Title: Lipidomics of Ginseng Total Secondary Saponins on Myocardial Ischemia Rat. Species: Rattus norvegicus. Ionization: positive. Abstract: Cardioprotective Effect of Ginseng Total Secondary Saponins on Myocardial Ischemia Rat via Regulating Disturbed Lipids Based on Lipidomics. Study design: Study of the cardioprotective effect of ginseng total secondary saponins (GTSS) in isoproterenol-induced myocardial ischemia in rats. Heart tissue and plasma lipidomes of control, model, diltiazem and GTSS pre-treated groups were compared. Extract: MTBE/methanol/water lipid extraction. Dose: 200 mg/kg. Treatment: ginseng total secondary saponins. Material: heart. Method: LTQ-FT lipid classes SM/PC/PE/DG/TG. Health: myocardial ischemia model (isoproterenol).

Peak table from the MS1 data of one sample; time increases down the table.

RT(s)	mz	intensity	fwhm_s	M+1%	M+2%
1245	794.602	8.0e3	17	-	-
1246	812.655	5.4e3	13	-	-
1247	810.625	8.5e3	13	-	-
1248	927.661	4.9e3	6	-	-
1248	697.540	3.1e3	4	-	-
1248	792.641	2.3e3	11	-	-
1254	905.679	5.6e3	11	-	-
1258	442.389	3.8e3	7	-	-
1262	414.269	4.5e3	5	-	-
1267	812.654	4.4e3	12	-	-
1268	905.679	4.7e3	6	-	-
1272	815.491	5.2e3	38	-	-
1274	927.661	7.5e3	24	-	-
1274	717.466	5.1e3	18	-	-
1274	426.218	4.2e3	17	-	-
1278	681.518	5.6e3	10	-	-
1280	696.537	9.4e3	22	-	-
1281	813.657	2.4e3	10	-	-
1284	717.466	4.6e3	11	-	-
1288	804.545	5.5e3	16	-	-
1292	413.266	9.3e3	23	-	-
1293	905.678	4.7e3	24	-	-
1298	804.545	5.0e3	6	-	-
1313	906.682	3.7e3	7	-	-
1313	697.541	3.1e3	5	-	-
1331	905.677	3.9e3	5	-	-
1331	804.546	3.7e3	12	-	-
1331	463.318	3.3e3	9	-	-
1336	454.293	4.7e3	9	-	-
1353	905.679	3.5e3	6	-	-
1357	794.600	5.0e3	19	-	-
1359	804.545	4.4e3	13	-	-
1367	681.518	3.2e3	9	-	-
1368	717.466	3.9e3	7	-	-
1372	812.654	3.2e3	9	-	-
1375	413.266	8.9e3	8	-	-
1375	815.491	5.7e3	21	-	-
1377	794.602	5.0e3	24	-	-
1378	804.545	5.0e3	21	-	-
1389	810.626	6.9e3	9	-	-
1391	681.517	3.7e3	4	-	-
1397	414.270	3.1e3	7	-	-
1400	812.655	3.7e3	9	-	-
1400	404.236	3.0e3	9	-	-
1401	454.293	3.4e3	7	-	-
1404	804.546	5.4e3	14	-	-
1407	679.486	2.6e3	8	-	-
1409	905.679	4.4e3	15	-	-
1420	812.653	3.1e3	4	-	-
1423	454.293	3.9e3	7	-	-
